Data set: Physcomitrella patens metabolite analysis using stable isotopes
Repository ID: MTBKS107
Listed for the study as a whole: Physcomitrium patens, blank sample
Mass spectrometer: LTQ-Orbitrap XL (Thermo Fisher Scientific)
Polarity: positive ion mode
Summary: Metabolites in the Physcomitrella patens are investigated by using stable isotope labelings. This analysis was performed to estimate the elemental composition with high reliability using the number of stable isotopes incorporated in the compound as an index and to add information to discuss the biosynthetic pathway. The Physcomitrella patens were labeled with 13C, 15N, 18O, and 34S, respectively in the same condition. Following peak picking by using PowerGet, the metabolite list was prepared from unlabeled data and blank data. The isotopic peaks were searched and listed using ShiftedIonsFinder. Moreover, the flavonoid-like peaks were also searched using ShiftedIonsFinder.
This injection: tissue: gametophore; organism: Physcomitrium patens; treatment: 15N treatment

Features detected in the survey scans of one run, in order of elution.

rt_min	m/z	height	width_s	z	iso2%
13.16	187.634	1.6e5	8	2	-
13.16	517.226	1.5e5	6	1	-
13.16	403.158	1.4e5	8	-	-
13.18	353.116	6.2e5	25	1	5
13.18	368.114	3.2e5	7	-	-
13.18	180.139	2.9e5	6	-	-
13.18	149.081	2.9e5	9	1	-
13.18	328.160	2.3e5	9	1	-
13.18	177.647	1.8e5	6	-	-
13.21	233.024	2.9e5	11	1	-
13.23	369.134	4.4e5	8	1	-
13.23	173.125	2.7e5	8	2	-
13.23	158.138	2.6e5	4	-	-
13.26	214.119	7.0e5	6	2	-
13.26	261.136	4.8e5	8	-	-
13.26	213.620	2.9e5	6	2	-
13.26	669.252	2.4e5	8	1	-
13.26	213.122	2.2e5	6	2	-
13.26	212.125	1.9e5	8	2	-
13.26	619.129	1.5e5	9	1	-
13.28	189.637	1.1e6	6	-	-
13.28	188.141	1.0e6	6	-	-
13.28	189.138	7.9e5	6	-	-
13.28	561.110	5.1e5	9	1	9
13.28	315.269	3.2e5	8	1	-
13.28	157.639	3.1e5	6	2	-
13.28	263.139	2.5e5	9	1	-
13.28	156.144	2.2e5	8	2	-
13.28	157.141	1.7e5	6	-	-
13.28	314.272	1.5e5	8	-	-
13.31	355.132	5.9e5	6	1	-
13.31	205.076	3.5e5	14	1	8
13.31	203.082	1.9e5	15	-	-
13.34	221.092	8.7e5	12	1	5
13.34	189.089	6.0e5	11	1	-
13.34	151.130	5.8e5	6	2	-
13.34	222.089	4.0e5	12	1	43
13.34	149.136	3.8e5	6	-	-
13.34	437.181	1.9e5	12	1	-
13.34	326.060	1.8e5	8	-	-
13.34	298.113	1.7e5	6	-	-
13.34	301.253	1.6e5	6	-	-
13.36	279.107	3.4e5	19	-	-
13.36	427.130	3.3e5	8	1	-
13.36	205.133	3.1e5	9	1	-
13.36	301.051	2.6e5	8	1	-
13.41	431.181	1.9e5	12	1	-
13.44	165.146	8.6e5	19	2	-
13.44	284.134	7.9e5	9	1	5
13.44	267.108	4.7e5	9	1	-
13.44	164.647	4.0e5	19	2	-
13.44	191.117	3.8e5	9	1	-
13.44	323.186	3.6e5	7	2	-
13.44	163.152	3.6e5	16	2	-
13.44	285.131	3.5e5	9	1	-
13.44	322.687	1.5e5	7	-	-
13.46	375.276	6.9e5	16	1	77
13.46	378.267	6.8e5	16	-	-
13.46	430.135	4.2e5	10	-	-
13.46	376.273	2.9e5	16	-	-
13.46	569.167	2.7e5	9	1	7
13.46	164.149	2.4e5	19	-	-
13.46	328.287	2.0e5	16	1	43
13.46	325.296	2.0e5	18	1	68
13.46	645.364	1.5e5	7	1	-
13.49	261.097	2.4e5	19	-	-
13.49	123.024	2.3e5	9	-	-
13.49	191.104	1.4e5	9	-	-
13.51	302.069	5.7e5	10	1	60
13.53	239.081	5.6e5	9	1	3
13.53	237.087	3.3e5	9	1	-
13.56	473.146	5.6e5	23	1	-
13.58	365.147	3.5e5	7	1	-
13.58	307.122	1.7e5	6	1	-
13.61	172.656	4.8e5	7	-	-
13.61	172.157	4.8e5	7	2	-
13.61	346.298	2.4e5	6	-	-
13.61	222.095	2.0e5	6	1	-
13.61	345.301	1.9e5	7	1	-
13.61	455.135	1.4e5	7	-	-
13.63	288.192	9.2e5	7	1	56
13.63	182.070	2.1e5	6	2	-
13.63	263.139	2.0e5	9	-	-
13.63	233.024	1.8e5	10	1	-
13.63	363.134	1.4e5	6	-	-
13.63	187.135	1.4e5	12	2	-
13.65	205.076	1.0e6	9	1	-
13.65	203.082	6.1e5	9	1	6
13.65	189.089	5.3e5	10	1	-
13.65	296.095	4.0e5	10	2	-
13.65	519.197	2.7e5	7	1	-
13.65	189.129	2.7e5	10	2	-
13.65	204.079	2.7e5	7	1	42
13.65	517.203	1.8e5	7	-	-
13.65	177.081	1.5e5	9	-	-
13.68	421.093	4.7e5	8	1	6
13.70	553.181	4.2e5	8	1	-
13.70	551.187	2.7e5	8	-	-
13.73	349.126	4.6e5	10	1	-
13.73	169.050	3.2e5	8	1	-
